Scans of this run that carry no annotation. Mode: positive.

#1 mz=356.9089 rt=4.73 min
90.9771 100.0, 220.9344 88.6, 288.9217 35.3, 287.8845 3.4

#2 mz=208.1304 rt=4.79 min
84.9602 100.0, 143.9967 33.9, 208.1306 19.6, 125.9863 17.6, 102.9706 16.6
120.9809 5.5, 162.0072 3.5, 167.0126 2.4

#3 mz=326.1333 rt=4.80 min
326.1335 100.0, 282.1437 48.8, 146.0187 21.3, 280.1280 3.8, 198.0501 1.8
308.1227 1.4, 285.1786 1.3

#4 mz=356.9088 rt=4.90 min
90.9771 100.0, 220.9344 81.0, 288.9217 37.3, 89.0603 6.7, 133.0860 4.0
287.8853 3.9

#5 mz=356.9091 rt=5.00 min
90.9771 100.0, 220.9344 86.5, 288.9217 35.3, 89.0603 4.5, 287.8849 3.4

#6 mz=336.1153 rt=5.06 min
336.1156 100.0, 117.9877 14.0, 171.0392 12.9, 120.0033 12.0, 239.1022 3.4
159.9955 2.1, 241.1172 1.7, 200.0660 1.2, 266.0379 1.1, 185.0423 1.0
118.9956 0.7, 90.9772 0.7, 158.9645 0.6, 267.0458 0.6

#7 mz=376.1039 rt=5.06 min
348.1089 100.0, 330.0982 50.0, 366.1199 29.3, 239.1057 20.5, 96.9576 17.6
240.1091 16.9, 151.9628 11.3, 81.0704 9.3, 153.9788 9.1, 169.9736 8.3
276.1238 7.8, 371.1266 6.1, 293.0179 5.9, 171.9890 5.7, 376.1055 5.0
356.1234 4.7, 94.9421 3.9, 278.0314 3.6, 260.0217 3.4, 274.1089 3.1
304.1187 2.9, 82.0736 2.8, 96.0893 2.2

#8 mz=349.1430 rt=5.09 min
326.1275 100.0, 280.1216 79.1, 344.1377 63.4, 264.1270 44.6, 298.1334 35.2
308.1166 30.8, 262.1109 21.3, 150.0070 18.9, 282.1374 16.8, 253.1100 12.7
89.0600 11.3, 168.0182 10.5, 251.0960 9.9, 82.9454 7.8, 250.9883 6.3
299.2188 6.3, 227.7686 6.0, 138.1004 5.7, 171.0775 5.1, 183.0704 5.1

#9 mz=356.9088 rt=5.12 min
90.9771 100.0, 220.9344 90.2, 288.9217 36.3, 287.8854 3.2, 89.0602 2.9
308.1178 2.4, 133.0860 2.3

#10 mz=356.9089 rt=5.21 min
90.9771 100.0, 220.9344 82.4, 288.9218 32.3, 287.8856 3.7, 89.0602 2.4

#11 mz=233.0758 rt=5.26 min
233.0764 100.0, 215.0886 26.5, 164.9202 4.4, 77.0342 2.3, 217.2329 2.3
134.9462 1.9

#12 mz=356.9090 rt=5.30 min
90.9771 100.0, 220.9344 87.9, 288.9217 36.9, 287.8849 3.9, 89.0599 2.3

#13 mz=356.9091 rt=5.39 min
90.9771 100.0, 220.9344 81.3, 288.9217 35.8, 287.8848 3.3

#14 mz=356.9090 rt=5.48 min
90.9771 100.0, 220.9345 87.9, 288.9218 40.6, 287.8841 3.6

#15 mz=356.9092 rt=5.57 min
90.9772 100.0, 220.9345 79.8, 288.9217 34.8, 287.8855 3.6

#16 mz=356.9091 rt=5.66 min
90.9772 100.0, 220.9345 80.5, 288.9217 36.5, 287.8844 4.2

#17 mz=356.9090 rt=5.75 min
90.9771 100.0, 220.9344 82.9, 288.9218 36.2, 287.8855 2.9

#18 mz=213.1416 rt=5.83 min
213.1417 100.0, 145.0428 30.4, 129.0480 18.2, 195.1312 16.3, 84.9603 13.2
197.1106 8.7, 179.0997 6.0, 143.9968 5.9, 131.0274 4.9, 125.9864 3.4
147.0221 2.3, 88.9530 2.0, 102.9704 1.7, 88.0762 1.5, 113.0171 1.4
82.9453 1.0, 147.9900 1.0, 77.0294 0.9, 83.0220 0.9, 115.0752 0.9
121.1010 0.7, 137.0962 0.7, 194.8326 0.7, 95.0860 0.7

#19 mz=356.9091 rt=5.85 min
90.9771 100.0, 220.9344 83.2, 288.9216 36.6, 287.8848 3.6

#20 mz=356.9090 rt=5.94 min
90.9771 100.0, 220.9344 91.3, 288.9217 38.7, 287.8856 3.1

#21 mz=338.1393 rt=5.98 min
338.1380 100.0, 181.1198 28.7, 232.9277 14.3, 250.9387 7.8, 214.9177 4.1
308.1523 2.8, 204.9330 1.8, 308.1174 1.7, 215.1289 1.7, 182.1225 1.7
77.0353 1.6, 90.9769 1.5, 192.1819 1.4, 310.8587 1.3, 83.9689 1.3

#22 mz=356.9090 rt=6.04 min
90.9771 100.0, 220.9345 81.1, 288.9217 38.1, 287.8860 2.7

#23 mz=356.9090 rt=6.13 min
90.9771 100.0, 220.9344 86.2, 288.9217 37.4, 118.0864 3.8, 287.8848 2.6

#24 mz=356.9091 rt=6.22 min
90.9771 100.0, 220.9344 86.1, 288.9217 35.8, 287.8848 2.5

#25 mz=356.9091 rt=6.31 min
90.9771 100.0, 220.9344 82.7, 288.9217 35.0, 287.8845 2.7

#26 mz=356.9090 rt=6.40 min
90.9771 100.0, 220.9344 82.0, 288.9215 33.8, 170.1173 14.5, 187.1435 3.7
287.8853 3.4

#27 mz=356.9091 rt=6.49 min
90.9771 100.0, 220.9343 86.9, 288.9216 38.0, 287.8849 3.5

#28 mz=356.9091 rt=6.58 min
90.9771 100.0, 220.9344 79.4, 288.9216 36.6, 287.8855 2.3, 89.0602 2.0

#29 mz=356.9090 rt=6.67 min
90.9771 100.0, 220.9344 78.2, 288.9215 42.0, 287.8849 2.7

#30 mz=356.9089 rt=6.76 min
90.9771 100.0, 220.9343 76.1, 288.9215 36.5, 287.8874 2.2

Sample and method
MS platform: Q Exactive
Preparation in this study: Cells extracted with 20% MeOH; supernatants enriched and desalted by PPL solid phase extraction. Q Exactive, top5 DDA MS/MS, positive mode.
This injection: method: Q Exactive, positive mode, top5 DDA; run type: standard
Title: Pseudonitzschia Cell Extracts 191228
MassIVE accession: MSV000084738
